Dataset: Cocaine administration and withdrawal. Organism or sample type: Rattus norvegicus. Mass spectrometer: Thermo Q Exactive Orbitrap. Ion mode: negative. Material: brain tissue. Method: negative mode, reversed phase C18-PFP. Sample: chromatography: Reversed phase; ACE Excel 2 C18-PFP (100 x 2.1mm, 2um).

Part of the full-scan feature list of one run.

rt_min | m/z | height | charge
5.63 | 599.7 | 2.3e4 | -
5.63 | 415.1 | 2.2e4 | -
5.63 | 862.5 | 1.9e4 | -
5.63 | 423.4 | 1.2e4 | -
5.63 | 682.7 | 1.2e4 | -
5.63 | 472.0 | 1.1e4 | -
5.63 | 161.1 | 7.9e3 | -
5.64 | 683.5 | 3.7e4 | -
5.64 | 563.1 | 2.7e4 | -
5.64 | 849.2 | 2.0e4 | -
5.64 | 668.7 | 2.0e4 | -
5.64 | 552.4 | 2.0e4 | -
5.64 | 926.3 | 1.2e4 | -
5.64 | 851.6 | 1.0e4 | -
5.64 | 520.4 | 8.1e3 | -
5.64 | 844.2 | 2.8e4 | -
5.64 | 640.6 | 2.3e4 | -
5.64 | 898.3 | 2.3e4 | -
5.64 | 811.5 | 2.1e4 | -
5.64 | 342.5 | 2.0e4 | -
5.64 | 264.4 | 1.4e4 | -
5.64 | 864.4 | 1.3e4 | -
5.64 | 978.2 | 1.2e4 | -
5.64 | 709.7 | 1.2e4 | -
5.64 | 159.0 | 9.7e3 | -
5.64 | 671.3 | 9.4e3 | -
5.64 | 414.6 | 9.3e3 | -
5.64 | 960.5 | 9.3e3 | -
5.64 | 316.3 | 9.1e3 | -
5.64 | 684.2 | 9.0e3 | -
5.64 | 754.4 | 8.9e3 | -
5.64 | 744.6 | 8.7e3 | -
5.64 | 848.0 | 7.1e3 | -
5.64 | 821.2 | 6.7e3 | -
5.64 | 268.2 | 6.6e3 | -
5.64 | 165.2 | 6.5e3 | -
5.65 | 502.3 | 5.4e4 | -
5.65 | 714.6 | 3.5e4 | -
5.65 | 387.2 | 2.5e4 | 1
5.65 | 903.2 | 2.4e4 | -
5.65 | 341.4 | 2.3e4 | -
5.65 | 858.4 | 2.2e4 | -
5.65 | 995.4 | 2.2e4 | 1
5.65 | 666.4 | 2.1e4 | -
5.65 | 691.6 | 1.8e4 | -
5.65 | 828.5 | 1.6e4 | -
5.65 | 621.8 | 1.5e4 | -
5.65 | 415.9 | 1.4e4 | -
5.65 | 113.0 | 1.3e4 | -
5.65 | 87.0 | 1.3e4 | -
5.65 | 101.1 | 1.1e4 | -
5.65 | 657.4 | 9.9e3 | -
5.65 | 441.5 | 9.4e3 | -
5.65 | 135.0 | 8.7e3 | -
5.66 | 584.9 | 3.1e4 | -
5.66 | 651.0 | 2.7e4 | -
5.66 | 669.4 | 2.6e4 | -
5.66 | 654.7 | 2.3e4 | -
5.66 | 902.3 | 2.1e4 | -
5.66 | 891.2 | 2.0e4 | -
5.66 | 563.6 | 1.8e4 | -
5.66 | 643.3 | 1.5e4 | -
5.66 | 686.4 | 1.5e4 | -
5.66 | 613.2 | 1.3e4 | -
5.66 | 443.5 | 1.2e4 | -
5.66 | 976.4 | 1.2e4 | -
5.66 | 742.5 | 1.1e4 | -
5.66 | 550.8 | 9.4e3 | -
5.66 | 955.4 | 9.2e3 | -
5.66 | 726.7 | 8.6e3 | -
5.66 | 796.9 | 7.6e3 | -
5.66 | 439.2 | 7.2e3 | -
5.66 | 109.0 | 7.0e3 | -
5.66 | 757.8 | 6.9e3 | -
5.66 | 348.4 | 5.1e4 | -
5.66 | 583.9 | 4.5e4 | -
5.66 | 660.3 | 4.4e4 | -
5.66 | 543.7 | 3.7e4 | -
5.66 | 349.2 | 3.4e4 | -
5.66 | 377.1 | 1.7e4 | -
5.66 | 307.3 | 1.7e4 | -
5.66 | 893.1 | 1.3e4 | -
5.66 | 909.6 | 1.1e4 | -
5.66 | 545.5 | 9.8e3 | -
5.66 | 597.3 | 8.9e3 | -
5.66 | 600.4 | 8.8e3 | -
5.66 | 883.4 | 8.5e3 | -
5.66 | 603.0 | 8.2e3 | -
5.66 | 236.1 | 8.1e3 | -
5.67 | 271.3 | 4.0e4 | -
5.67 | 680.9 | 2.8e4 | -
5.67 | 627.2 | 2.6e4 | -
5.67 | 986.8 | 2.1e4 | -
5.67 | 324.3 | 1.7e4 | -
5.67 | 870.2 | 1.4e4 | -
5.67 | 824.2 | 1.4e4 | -
5.67 | 400.8 | 1.3e4 | -
5.67 | 918.4 | 1.0e4 | -
5.67 | 840.7 | 8.4e3 | -
5.67 | 653.7 | 6.9e3 | -
5.68 | 931.1 | 4.6e4 | 1
5.68 | 535.7 | 3.7e4 | -
5.68 | 992.9 | 2.8e4 | -
5.68 | 835.6 | 2.5e4 | -
5.68 | 833.6 | 2.4e4 | -
5.68 | 994.8 | 2.1e4 | -
5.68 | 652.3 | 2.1e4 | -
5.68 | 157.1 | 1.9e4 | -
5.68 | 953.6 | 1.8e4 | 1
5.68 | 802.2 | 1.2e4 | -
5.68 | 511.5 | 1.1e4 | -
5.68 | 915.0 | 1.1e4 | -
5.68 | 667.0 | 9.3e3 | -
5.68 | 805.5 | 8.3e3 | -
5.68 | 978.6 | 7.8e3 | -
5.68 | 637.7 | 4.4e4 | 1
5.68 | 905.2 | 3.6e4 | 1
5.68 | 984.6 | 3.1e4 | -
5.68 | 944.3 | 2.7e4 | -
5.68 | 772.1 | 1.6e4 | -
5.68 | 558.1 | 1.5e4 | -
5.68 | 530.3 | 1.3e4 | -
5.68 | 535.0 | 1.2e4 | -
5.68 | 523.4 | 1.2e4 | -
5.68 | 513.2 | 1.1e4 | -
5.68 | 729.8 | 1.1e4 | -
5.68 | 490.7 | 1.1e4 | -
5.68 | 951.0 | 9.4e3 | -
5.68 | 784.6 | 8.6e3 | -
5.68 | 922.5 | 7.6e3 | -
5.68 | 783.7 | 6.8e3 | -
5.68 | 938.4 | 6.8e3 | -
5.69 | 637.9 | 4.3e4 | 1
5.69 | 342.9 | 3.6e4 | -
5.69 | 327.2 | 3.2e4 | -
5.69 | 904.4 | 2.1e4 | -
5.69 | 927.3 | 1.9e4 | 1
5.69 | 241.2 | 1.8e4 | -
5.69 | 576.9 | 1.5e4 | -
5.69 | 670.6 | 1.4e4 | -
5.69 | 916.9 | 1.4e4 | -
5.69 | 676.5 | 1.3e4 | -
5.69 | 328.5 | 1.2e4 | -
5.69 | 968.1 | 1.0e4 | -
5.69 | 512.7 | 1.0e4 | -
5.69 | 589.6 | 8.3e3 | -
5.69 | 703.5 | 7.1e3 | -
5.69 | 651.4 | 2.7e4 | -
5.69 | 636.9 | 1.8e4 | -
5.69 | 588.3 | 1.2e4 | -
5.69 | 694.1 | 1.1e4 | -
5.69 | 824.6 | 9.7e3 | -
5.69 | 995.8 | 8.3e3 | -
5.69 | 411.4 | 7.1e3 | -
5.70 | 688.5 | 5.1e4 | 1
5.70 | 890.2 | 3.7e4 | -
5.70 | 593.3 | 3.7e4 | -
5.70 | 564.3 | 2.4e4 | -
5.70 | 677.4 | 2.2e4 | -
5.70 | 663.9 | 2.0e4 | -
5.70 | 565.3 | 1.7e4 | -
5.70 | 836.6 | 1.5e4 | -
5.70 | 706.7 | 1.4e4 | -
5.70 | 950.1 | 1.4e4 | -
5.70 | 185.1 | 1.3e4 | -
5.70 | 849.3 | 1.3e4 | -
5.70 | 882.4 | 1.3e4 | -
5.70 | 602.4 | 1.2e4 | -
5.70 | 551.5 | 1.1e4 | -
5.70 | 916.1 | 1.1e4 | -
5.70 | 326.2 | 1.1e4 | -
5.70 | 992.3 | 1.0e4 | -
5.70 | 650.5 | 8.7e3 | -
5.70 | 937.5 | 7.5e3 | -
5.70 | 629.4 | 6.9e3 | -
5.71 | 901.3 | 2.6e4 | -
5.71 | 522.3 | 1.9e4 | -
5.71 | 685.8 | 1.7e4 | -
5.71 | 492.4 | 1.6e4 | -
5.71 | 921.4 | 1.5e4 | -
5.71 | 449.6 | 1.5e4 | -
5.71 | 601.6 | 1.5e4 | -
5.71 | 702.5 | 1.2e4 | -
5.71 | 850.4 | 1.2e4 | -
5.71 | 460.4 | 1.1e4 | -
5.71 | 692.5 | 1.0e4 | -
5.71 | 848.4 | 9.4e3 | -
5.71 | 881.3 | 8.3e3 | -
5.71 | 533.5 | 7.4e3 | -
5.71 | 909.3 | 6.6e3 | -
5.71 | 829.7 | 6.4e3 | -
5.72 | 899.5 | 4.0e4 | -
5.72 | 368.9 | 3.1e4 | -
5.72 | 877.2 | 2.6e4 | 1
5.72 | 774.7 | 8.5e3 | -
5.72 | 934.1 | 7.5e3 | -
5.72 | 245.2 | 4.8e4 | 1
5.72 | 543.3 | 2.2e4 | -
5.72 | 706.3 | 1.2e4 | -
5.72 | 998.4 | 1.1e4 | -
